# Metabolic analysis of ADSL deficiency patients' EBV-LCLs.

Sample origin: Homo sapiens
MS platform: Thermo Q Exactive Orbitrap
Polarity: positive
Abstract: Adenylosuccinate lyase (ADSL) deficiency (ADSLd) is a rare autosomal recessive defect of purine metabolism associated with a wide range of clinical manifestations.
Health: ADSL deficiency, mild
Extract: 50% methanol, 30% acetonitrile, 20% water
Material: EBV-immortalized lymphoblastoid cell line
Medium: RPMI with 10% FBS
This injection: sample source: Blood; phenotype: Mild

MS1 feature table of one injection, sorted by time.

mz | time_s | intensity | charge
232.118 | 470 | 1.1e5 | -
520.333 | 470 | 9.3e4 | -
332.005 | 471 | 1.6e5 | -
185.092 | 471 | 1.5e5 | -
146.125 | 471 | 1.5e5 | -
200.201 | 471 | 9.9e4 | -
360.047 | 473 | 1.2e5 | -
164.930 | 474 | 8.5e4 | -
350.326 | 475 | 2.1e5 | -
139.050 | 475 | 1.6e5 | -
333.189 | 475 | 8.9e4 | -
146.127 | 475 | 8.2e4 | -
171.120 | 475 | 7.8e4 | -
98.984 | 476 | 2.9e5 | -
228.269 | 476 | 1.2e5 | -
179.128 | 476 | 1.1e5 | -
126.091 | 476 | 1.0e5 | -
432.068 | 476 | 1.0e5 | -
170.129 | 476 | 9.3e4 | -
114.091 | 478 | 1.0e6 | -
144.928 | 478 | 1.6e5 | -
146.113 | 478 | 1.4e5 | -
208.119 | 478 | 8.8e4 | -
147.022 | 478 | 8.6e4 | -
140.070 | 479 | 9.5e4 | -
290.161 | 480 | 1.3e5 | -
200.128 | 480 | 1.1e5 | -
540.447 | 480 | 8.2e4 | -
102.128 | 481 | 4.4e5 | -
210.017 | 481 | 1.2e5 | -
250.010 | 481 | 9.4e4 | -
212.064 | 481 | 9.1e4 | -
262.144 | 483 | 9.5e4 | -
247.079 | 484 | 2.9e5 | -
149.027 | 484 | 2.3e5 | -
117.091 | 485 | 9.6e4 | -
212.081 | 485 | 8.6e4 | -
205.068 | 488 | 9.5e5 | -
188.035 | 488 | 3.6e5 | -
400.244 | 488 | 3.4e5 | -
212.085 | 488 | 2.1e5 | -
365.207 | 488 | 9.1e4 | -
167.082 | 489 | 1.4e5 | -
173.081 | 489 | 9.6e4 | -
168.102 | 489 | 8.4e4 | -
405.200 | 490 | 4.8e5 | -
139.050 | 492 | 1.5e5 | -
383.217 | 493 | 1.6e5 | -
395.356 | 493 | 9.9e4 | -
248.150 | 494 | 8.1e4 | -
280.165 | 495 | 1.4e5 | -
406.203 | 495 | 1.2e5 | -
343.234 | 497 | 1.6e5 | -
229.141 | 497 | 1.3e5 | -
269.040 | 497 | 9.4e4 | -
406.222 | 497 | 8.3e4 | -
247.058 | 498 | 5.1e5 | -
105.042 | 498 | 3.6e5 | -
156.102 | 498 | 2.7e5 | -
139.050 | 498 | 1.8e5 | -
247.129 | 498 | 1.6e5 | -
227.139 | 498 | 9.3e4 | -
145.134 | 498 | 8.5e4 | -
172.120 | 498 | 8.5e4 | -
171.105 | 499 | 8.8e4 | -
98.984 | 500 | 2.9e5 | -
283.175 | 500 | 1.0e5 | -
136.062 | 502 | 6.0e5 | -
197.089 | 502 | 2.4e5 | -
112.076 | 502 | 1.2e5 | -
171.120 | 502 | 8.2e4 | -
168.946 | 503 | 3.6e5 | -
306.129 | 503 | 7.9e4 | -
786.163 | 504 | 9.9e4 | -
212.066 | 504 | 9.4e4 | -
318.900 | 506 | 1.1e5 | -
167.081 | 506 | 9.9e4 | -
140.071 | 507 | 8.1e4 | -
132.066 | 508 | 1.9e5 | -
223.169 | 508 | 7.9e4 | -
212.063 | 509 | 1.1e5 | -
164.930 | 509 | 7.9e4 | -
88.076 | 511 | 9.9e5 | -
234.918 | 512 | 3.3e5 | -
362.023 | 512 | 9.9e4 | -
269.111 | 512 | 9.2e4 | -
117.066 | 513 | 2.3e5 | -
202.107 | 513 | 1.5e5 | -
171.105 | 513 | 8.3e4 | -
401.248 | 513 | 8.2e4 | -
159.077 | 514 | 1.8e5 | -
147.984 | 514 | 1.5e5 | -
372.186 | 514 | 1.1e5 | -
158.097 | 514 | 9.7e4 | -
206.114 | 516 | 2.2e5 | -
296.052 | 516 | 1.3e5 | -
90.055 | 517 | 1.4e5 | -
171.105 | 517 | 9.6e4 | -
180.087 | 518 | 9.5e5 | -
344.091 | 518 | 1.5e5 | -
